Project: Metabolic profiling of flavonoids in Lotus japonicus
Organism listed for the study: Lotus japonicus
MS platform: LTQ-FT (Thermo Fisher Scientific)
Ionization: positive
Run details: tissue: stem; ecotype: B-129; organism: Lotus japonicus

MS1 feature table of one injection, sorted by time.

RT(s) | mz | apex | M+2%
2873 | 252.218 | 1.2e5 | -
2874 | 649.290 | 1.5e5 | -
2875 | 651.306 | 7.5e4 | 5
2875 | 665.285 | 2.3e4 | -
2877 | 465.178 | 1.0e5 | -
2877 | 267.237 | 3.7e4 | -
2877 | 482.204 | 2.3e4 | -
2878 | 250.210 | 4.8e4 | -
2878 | 328.234 | 3.2e4 | -
2878 | 376.034 | 3.1e4 | -
2880 | 305.158 | 3.1e4 | -
2881 | 267.237 | 3.8e4 | -
2882 | 272.192 | 7.7e4 | -
2883 | 540.615 | 3.5e4 | -
2889 | 252.218 | 1.3e5 | -
2889 | 295.268 | 9.3e4 | -
2889 | 825.265 | 3.1e4 | -
2889 | 271.185 | 2.4e4 | -
2890 | 250.210 | 5.8e4 | -
2890 | 539.119 | 2.1e4 | -
2892 | 805.296 | 1.1e5 | 11
2892 | 900.501 | 3.4e4 | -
2892 | 883.474 | 3.2e4 | -
2892 | 721.420 | 2.8e4 | -
2892 | 905.457 | 2.2e4 | -
2893 | 1059.507 | 7.2e4 | -
2893 | 840.333 | 4.9e4 | -
2893 | 845.289 | 2.5e4 | -
2896 | 284.208 | 4.5e4 | -
2897 | 252.218 | 1.3e5 | -
2897 | 295.268 | 8.5e4 | -
2899 | 769.389 | 3.6e4 | -
2899 | 294.261 | 2.5e4 | -
2901 | 267.237 | 3.9e4 | -
2903 | 250.210 | 5.1e4 | -
2903 | 295.268 | 8.4e4 | -
2903 | 271.185 | 2.4e4 | -
2906 | 272.192 | 7.0e4 | -
2906 | 284.208 | 4.2e4 | -
2906 | 376.034 | 3.1e4 | -
2906 | 261.132 | 2.7e4 | -
2909 | 252.218 | 1.2e5 | -
2909 | 959.528 | 3.6e4 | -
2911 | 272.192 | 7.2e4 | -
2911 | 261.132 | 3.2e4 | -
2913 | 284.208 | 4.4e4 | -
2914 | 461.240 | 5.8e4 | -
2914 | 483.222 | 3.6e4 | -
2915 | 295.268 | 9.2e4 | -
2915 | 478.267 | 2.9e4 | -
2917 | 261.132 | 3.1e4 | -
2917 | 272.192 | 6.9e4 | -
2920 | 250.210 | 5.2e4 | -
2921 | 267.237 | 3.8e4 | -
2922 | 376.034 | 2.9e4 | -
2926 | 284.208 | 4.4e4 | -
2926 | 271.185 | 2.3e4 | -
2927 | 433.115 | 2.8e4 | -
2927 | 261.132 | 2.7e4 | -
2927 | 973.507 | 2.1e4 | -
2930 | 610.287 | 1.2e5 | -
2931 | 267.237 | 3.8e4 | -
2932 | 294.261 | 2.7e4 | -
2932 | 611.291 | 2.4e4 | -
2935 | 295.268 | 9.3e4 | -
2935 | 376.034 | 3.1e4 | -
2935 | 305.158 | 2.6e4 | -
2936 | 284.208 | 5.1e4 | -
2937 | 252.218 | 1.3e5 | -
2937 | 1044.544 | 2.2e4 | -
2939 | 250.210 | 4.9e4 | -
2939 | 752.338 | 2.2e4 | -
2940 | 735.311 | 4.8e4 | -
2940 | 793.311 | 2.5e4 | -
2940 | 875.360 | 2.5e4 | -
2941 | 344.229 | 2.1e4 | -
2943 | 503.157 | 3.4e4 | -
2943 | 624.109 | 2.2e4 | -
2948 | 294.262 | 3.0e4 | -
2950 | 261.132 | 3.0e4 | -
2951 | 295.268 | 9.8e4 | -
2952 | 1191.588 | 2.7e4 | -
2955 | 563.142 | 9.8e4 | 12
2955 | 284.208 | 5.3e4 | -
2957 | 543.150 | 1.4e5 | -
2958 | 1075.353 | 9.0e4 | 19
2958 | 1110.390 | 3.0e4 | -
2958 | 1058.358 | 2.3e4 | -
2958 | 583.082 | 2.1e4 | -
2959 | 252.218 | 1.4e5 | -
2959 | 607.218 | 3.8e4 | -
2959 | 549.215 | 1.1e5 | -
2959 | 602.263 | 3.6e4 | -
2961 | 567.225 | 2.4e4 | -
2961 | 655.278 | 2.1e4 | -
2962 | 995.490 | 4.7e4 | -
2963 | 526.743 | 3.4e4 | -
2964 | 875.360 | 2.1e4 | -
2966 | 250.210 | 5.8e4 | -
2968 | 378.031 | 2.8e4 | -
